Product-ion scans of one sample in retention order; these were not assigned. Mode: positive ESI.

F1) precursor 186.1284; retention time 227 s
163.1140 ... 100 | 186.1283 ... 79 | 181.1225 ... 27 | 127.0950 ... 27 | 182.1259 ... 22 | 164.1177 ... 22 | 128.0947 ... 21 | 89.0426 ... 13 | 162.0985 ... 10 | 99.0620 ... 2

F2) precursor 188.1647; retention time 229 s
188.1623 ... 100 | 164.1164 ... 17 | 165.1065 ... 11 | 146.1015 ... 11 | 163.1144 ... 10 | 165.1264 ... 10 | 128.1023 ... 9 | 119.9718 ... 8 | 147.0447 ... 6 | 171.8618 ... 3

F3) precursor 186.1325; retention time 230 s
163.1149 ... 100 | 186.1314 ... 75 | 145.1033 ... 23 | 181.1236 ... 17 | 95.0154 ... 8 | 127.0881 ... 8 | 93.0336 ... 8 | 123.0805 ... 7 | 181.0892 ... 6 | 164.1087 ... 6 | 89.0420 ... 6 | 181.9507 ... 6 | 146.1050 ... 6 | 117.0726 ... 5 | 107.0504 ... 5 | 120.9788 ... 5 | 165.1081 ... 4

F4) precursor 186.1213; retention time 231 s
163.1152 ... 100 | 145.1066 ... 27 | 182.1296 ... 26 | 181.1315 ... 20 | 164.1117 ... 13 | 127.0935 ... 9 | 159.9651 ... 8 | 162.9946 ... 7 | 89.0442 ... 6 | 173.9965 ... 6 | 168.1198 ... 4 | 147.0313 ... 2

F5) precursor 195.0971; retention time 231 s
195.1001 ... 100 | 163.0413 ... 33

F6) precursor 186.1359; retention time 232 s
163.1143 ... 100 | 181.1252 ... 68 | 145.1059 ... 35 | 127.0921 ... 28 | 77.0073 ... 11 | 164.1152 ... 10 | 89.0386 ... 9 | 161.9734 ... 7 | 169.0784 ... 7 | 182.1295 ... 5 | 180.1127 ... 5 | 147.9466 ... 5 | 107.0538 ... 4 | 103.0536 ... 3

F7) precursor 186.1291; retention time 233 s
186.1302 ... 100 | 163.1151 ... 71 | 181.1225 ... 29 | 127.0910 ... 20 | 145.1034 ... 19 | 121.0705 ... 10 | 182.1238 ... 8 | 115.9587 ... 5 | 93.0348 ... 5 | 168.1035 ... 5 | 164.1126 ... 5 | 114.0877 ... 4 | 107.0507 ... 4 | 160.9686 ... 3

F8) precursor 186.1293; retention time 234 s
163.1130 ... 100 | 186.1293 ... 63 | 181.1250 ... 61 | 145.1025 ... 11 | 164.1152 ... 8 | 80.0201 ... 5 | 95.0889 ... 5 | 127.0974 ... 5 | 133.0665 ... 5 | 146.1120 ... 4 | 84.0444 ... 4 | 109.1006 ... 4 | 117.0753 ... 4 | 95.0139 ... 3 | 166.8923 ... 2

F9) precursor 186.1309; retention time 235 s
186.1283 ... 100 | 163.1126 ... 78 | 181.1275 ... 41 | 164.1150 ... 16 | 145.0984 ... 15 | 182.1276 ... 14 | 162.0945 ... 10 | 115.0534 ... 9 | 114.9742 ... 9 | 99.0596 ... 8 | 121.0640 ... 7 | 123.1134 ... 7 | 127.0987 ... 7 | 93.0395 ... 6 | 117.0688 ... 2

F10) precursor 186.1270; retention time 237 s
163.1136 ... 100 | 181.1250 ... 41 | 145.1038 ... 34 | 127.0968 ... 24 | 164.1232 ... 13 | 95.0182 ... 8 | 118.9370 ... 6 | 167.1041 ... 6 | 93.0318 ... 5 | 146.1126 ... 5 | 165.1119 ... 5 | 102.0396 ... 4 | 107.0407 ... 4 | 167.0727 ... 4 | 139.0802 ... 3 | 108.0519 ... 3

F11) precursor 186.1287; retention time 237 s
163.1146 ... 100 | 186.1297 ... 75 | 181.1242 ... 47 | 145.1005 ... 17 | 127.0924 ... 12 | 182.1214 ... 11 | 164.1135 ... 10 | 83.0852 ... 6 | 127.0782 ... 5 | 77.0059 ... 4 | 144.9975 ... 4 | 93.0381 ... 4 | 117.0772 ... 4 | 121.0667 ... 4 | 181.0052 ... 4 | 107.0534 ... 4 | 95.0176 ... 3 | 179.8090 ... 2

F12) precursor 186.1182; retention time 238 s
163.1133 ... 100 | 181.1251 ... 32 | 164.1130 ... 20 | 127.0917 ... 19 | 79.0197 ... 6 | 145.0984 ... 5 | 168.1089 ... 4 | 158.9981 ... 4 | 181.0168 ... 4 | 109.1015 ... 3 | 83.0833 ... 3 | 162.9668 ... 3 | 107.0523 ... 3 | 121.0708 ... 3 | 134.9585 ... 3

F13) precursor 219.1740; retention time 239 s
219.1720 ... 100 | 203.1417 ... 33 | 148.0749 ... 17 | 201.1163 ... 16 | 194.9822 ... 14

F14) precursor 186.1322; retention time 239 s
163.1133 ... 100 | 186.1302 ... 57 | 181.1247 ... 29 | 164.1223 ... 23 | 145.1051 ... 17 | 144.0911 ... 11 | 127.0944 ... 11 | 182.1302 ... 9 | 164.0877 ... 9 | 121.0627 ... 8 | 161.1028 ... 8 | 95.0144 ... 8 | 128.0979 ... 8 | 181.0857 ... 7 | 89.0394 ... 7 | 93.0328 ... 6

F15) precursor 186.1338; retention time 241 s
163.1153 ... 100 | 181.1267 ... 44 | 145.1062 ... 19 | 127.0894 ... 12 | 107.0526 ... 8 | 97.0453 ... 8 | 164.1141 ... 6 | 157.1220 ... 5 | 182.1229 ... 5 | 118.9463 ... 4 | 99.0599 ... 4 | 165.1172 ... 4 | 89.0400 ... 3

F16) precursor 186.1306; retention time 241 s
163.1135 ... 100 | 186.1306 ... 63 | 181.1262 ... 57 | 127.0920 ... 10 | 164.1108 ... 8 | 128.0980 ... 6 | 103.0618 ... 6 | 130.0616 ... 5 | 79.0228 ... 4 | 145.1022 ... 4 | 93.0369 ... 4 | 89.0402 ... 3 | 146.1102 ... 3 | 139.0776 ... 3 | 81.9979 ... 3

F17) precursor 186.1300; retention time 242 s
163.1114 ... 100 | 186.1309 ... 95 | 181.1218 ... 30 | 145.1055 ... 23 | 164.1181 ... 21 | 127.0931 ... 17 | 99.0620 ... 15 | 182.1404 ... 10 | 107.0540 ... 9 | 167.1051 ... 8 | 96.0154 ... 8 | 89.0434 ... 8 | 165.1212 ... 7 | 167.1427 ... 6 | 153.0557 ... 5 | 165.8176 ... 2 | 168.1505 ... 2

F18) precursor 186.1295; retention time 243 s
163.1127 ... 100 | 186.1299 ... 53 | 181.1266 ... 45 | 164.1128 ... 19 | 75.0263 ... 13 | 145.1047 ... 12 | 127.0955 ... 7 | 79.0179 ... 5 | 165.1088 ... 5 | 140.9865 ... 4 | 93.0351 ... 4 | 169.1269 ... 4 | 98.0482 ... 3 | 163.9410 ... 3 | 176.0120 ... 3

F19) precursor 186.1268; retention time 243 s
186.1305 ... 100 | 163.1154 ... 81 | 181.1237 ... 45 | 145.1039 ... 14 | 127.0953 ... 14 | 164.1186 ... 10 | 182.1270 ... 6 | 75.0259 ... 4 | 183.1292 ... 4 | 146.1070 ... 3 | 100.0666 ... 3 | 107.0839 ... 3 | 169.1587 ... 3 | 93.0355 ... 3 | 162.9739 ... 3 | 180.0122 ... 2 | 161.0977 ... 2

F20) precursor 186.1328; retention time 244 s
163.1141 ... 100 | 186.1306 ... 85 | 181.1234 ... 30 | 127.0912 ... 11 | 164.1148 ... 10 | 145.1043 ... 9 | 89.0429 ... 6 | 79.0196 ... 4 | 97.0452 ... 3 | 107.0489 ... 3 | 163.1572 ... 3 | 93.0394 ... 2 | 99.0635 ... 2 | 143.9936 ... 2

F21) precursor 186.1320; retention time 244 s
163.1140 ... 100 | 186.1304 ... 72 | 181.1243 ... 39 | 164.1157 ... 18 | 127.0913 ... 15 | 145.1032 ... 10 | 182.1296 ... 6 | 107.0496 ... 5 | 165.1152 ... 4 | 167.1006 ... 4 | 93.0352 ... 4 | 99.0595 ... 3 | 157.1424 ... 3 | 178.0173 ... 3 | 181.9300 ... 3 | 95.0198 ... 3

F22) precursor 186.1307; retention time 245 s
163.1150 ... 100 | 186.1299 ... 59 | 181.1257 ... 40 | 127.0913 ... 15 | 164.1149 ... 10 | 145.0958 ... 7 | 182.1288 ... 6 | 107.0519 ... 5 | 125.0625 ... 4 | 141.0901 ... 4 | 181.9535 ... 4 | 77.0038 ... 4 | 161.1021 ... 4 | 139.0043 ... 3 | 128.0606 ... 3 | 181.0137 ... 3 | 167.1033 ... 2

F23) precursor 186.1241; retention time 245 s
163.1164 ... 100 | 181.1246 ... 36 | 99.0641 ... 10 | 164.1176 ... 9 | 182.1266 ... 9 | 145.1060 ... 7 | 135.0792 ... 6 | 83.0839 ... 5 | 127.0940 ... 5 | 145.0881 ... 5 | 87.0270 ... 4 | 103.0601 ... 4 | 147.1086 ... 4 | 167.1053 ... 4 | 146.1098 ... 3 | 119.0514 ... 2

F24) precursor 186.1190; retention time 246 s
163.1145 ... 100 | 181.1264 ... 36 | 145.1043 ... 27 | 127.0893 ... 13 | 164.1154 ... 11 | 79.0216 ... 7 | 183.1315 ... 5 | 99.0584 ... 5 | 146.1127 ... 5 | 182.1356 ... 5 | 128.0960 ... 4 | 147.1145 ... 4 | 162.9085 ... 3 | 119.9710 ... 3

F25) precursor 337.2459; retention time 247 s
337.2425 ... 100 | 279.2441 ... 16 | 234.1847 ... 9 | 212.1963 ... 7 | 126.0515 ... 7 | 280.2521 ... 4 | 91.0561 ... 4 | 131.0694 ... 4 | 123.1104 ... 3 | 316.1299 ... 3 | 315.0194 ... 2 | 209.1184 ... 2 | 219.1331 ... 2 | 303.1974 ... 2 | 319.2855 ... 2 | 291.1044 ... 2 | 235.0723 ... 2 | 317.0449 ... 2 | 123.0576 ... 2

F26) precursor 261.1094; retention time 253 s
261.1068 ... 100 | 101.0552 ... 8 | 159.0628 ... 6

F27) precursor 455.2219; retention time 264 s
455.2271 ... 100 | 267.1221 ... 18 | 453.2443 ... 8 | 172.1082 ... 8 | 211.0956 ... 8 | 423.2379 ... 8 | 309.1956 ... 7 | 453.2043 ... 6 | 177.0872 ... 6 | 396.2059 ... 5 | 108.0858 ... 5 | 436.3140 ... 4 | 319.2217 ... 4 | 408.0247 ... 4 | 369.1779 ... 4 | 419.2697 ... 3 | 420.2725 ... 3 | 293.8358 ... 2

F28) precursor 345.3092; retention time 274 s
240.2314 ... 100 | 241.2323 ... 16 | 146.0337 ... 10 | 173.1020 ... 10 | 324.0375 ... 8 | 205.0851 ... 7 | 329.1183 ... 6 | 243.0912 ... 6 | 293.2125 ... 6 | 326.2142 ... 6 | 113.0956 ... 6 | 189.1163 ... 6 | 329.2943 ... 6 | 226.1194 ... 6 | 289.1376 ... 6 | 294.2104 ... 5 | 173.1226 ... 5 | 301.2087 ... 5 | 283.1780 ... 4 | 285.1060 ... 4 | 310.0276 ... 4

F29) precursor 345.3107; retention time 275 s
345.3115 ... 100 | 240.2327 ... 59 | 241.2329 ... 13 | 183.1756 ... 8 | 219.0914 ... 6 | 216.0665 ... 5 | 262.9376 ... 5 | 179.0977 ... 5 | 303.0641 ... 4 | 165.0941 ... 4 | 219.1716 ... 4 | 227.1689 ... 4 | 123.0780 ... 4 | 223.0832 ... 3 | 262.0192 ... 2 | 245.0968 ... 2 | 270.9765 ... 1

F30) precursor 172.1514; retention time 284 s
128.1096 ... 100 | 170.1555 ... 44 | 142.1229 ... 40 | 114.0906 ... 36 | 126.0897 ... 29 | 125.0960 ... 28 | 150.0157 ... 24 | 130.0621 ... 24 | 156.1380 ... 24 | 88.9548 ... 22 | 140.1037 ... 14

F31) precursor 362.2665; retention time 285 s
240.2308 ... 100 | 307.2717 ... 43 | 126.0525 ... 32 | 237.9986 ... 28 | 191.0025 ... 24 | 241.2354 ... 20 | 321.2844 ... 20 | 336.1843 ... 19 | 278.9585 ... 16 | 252.9780 ... 15 | 262.2191 ... 11 | 337.2481 ... 11

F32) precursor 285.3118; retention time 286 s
240.2321 ... 100 | 241.2345 ... 13 | 86.0951 ... 3 | 242.2413 ... 3 | 183.1758 ... 2

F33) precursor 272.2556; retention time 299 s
254.2469 ... 100 | 255.2523 ... 28 | 167.1007 ... 8 | 253.1711 ... 7 | 234.2165 ... 6 | 225.2391 ... 5 | 109.1048 ... 5 | 236.2404 ... 5 | 173.1315 ... 4

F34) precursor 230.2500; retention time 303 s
226.0700 ... 100

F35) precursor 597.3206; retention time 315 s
597.3210 ... 100 | 437.2015 ... 25 | 409.2233 ... 24 | 177.0853 ... 10 | 353.2401 ... 10 | 408.2558 ... 9 | 555.2089 ... 9 | 218.0871 ... 9 | 517.3286 ... 9 | 197.9545 ... 8 | 410.2318 ... 8 | 191.1038 ... 8 | 452.9770 ... 8 | 211.0969 ... 7 | 325.0147 ... 7 | 495.0159 ... 7 | 272.0943 ... 7 | 337.2155 ... 7 | 388.2439 ... 7 | 189.1139 ... 6 | 227.2462 ... 4 | 286.2617 ... 3 | 595.3387 ... 3

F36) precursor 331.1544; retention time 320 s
148.9883 ... 100 | 331.1577 ... 57 | 295.2146 ... 12 | 161.0987 ... 10 | 294.2170 ... 9 | 314.1795 ... 9 | 138.0971 ... 9 | 257.2483 ... 9 | 241.1876 ... 8 | 266.9958 ... 7 | 268.2649 ... 6 | 329.2285 ... 5 | 166.9993 ... 5

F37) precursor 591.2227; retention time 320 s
137.0613 ... 100 | 189.0910 ... 96 | 247.0587 ... 81 | 203.1080 ... 78 | 327.1569 ... 76 | 175.0754 ... 67 | 248.0600 ... 39 | 206.0535 ... 31 | 555.3071 ... 31 | 591.2205 ... 27 | 261.2216 ... 26 | 229.1497 ... 25 | 299.1247 ... 24 | 205.0498 ... 23 | 397.2297 ... 23 | 161.0595 ... 22 | 374.3288 ... 22 | 165.0868 ... 22 | 325.1437 ... 20 | 295.1455 ... 19 | 275.1594 ... 19 | 181.1168 ... 18 | 248.1614 ... 18 | 441.1799 ... 18 | 173.0967 ... 18 | 378.1932 ... 16 | 370.2213 ... 16 | 428.2296 ... 15 | 113.0271 ... 15 | 329.1914 ... 14 | 575.4139 ... 14 | 239.1067 ... 14 | 589.2689 ... 12 | 159.0801 ... 11 | 219.0619 ... 11 | 557.3116 ... 10

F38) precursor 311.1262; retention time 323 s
311.1220 ... 100 | 268.2645 ... 42 | 137.0529 ... 29 | 183.1758 ... 20 | 123.0429 ... 18 | 142.9376 ... 17

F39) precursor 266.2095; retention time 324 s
266.2098 ... 100 | 265.2472 ... 2

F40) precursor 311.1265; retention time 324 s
311.1263 ... 100 | 268.2614 ... 51 | 142.9383 ... 40 | 226.2290 ... 23 | 277.2171 ... 21 | 309.2924 ... 21 | 291.2629 ... 20 | 293.2057 ... 20 | 252.1621 ... 19 | 309.2286 ... 14 | 225.1665 ... 14 | 239.1412 ... 12 | 111.1192 ... 11

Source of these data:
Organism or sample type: Homo sapiens
Instrument: maXis
Preparation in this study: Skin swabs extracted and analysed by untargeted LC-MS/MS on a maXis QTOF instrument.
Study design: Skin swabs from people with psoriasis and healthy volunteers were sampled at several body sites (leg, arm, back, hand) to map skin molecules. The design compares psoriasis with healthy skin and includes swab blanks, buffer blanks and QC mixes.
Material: skin swab
Clinical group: psoriasis
Data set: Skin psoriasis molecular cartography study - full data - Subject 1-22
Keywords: Skin, Psoriasis
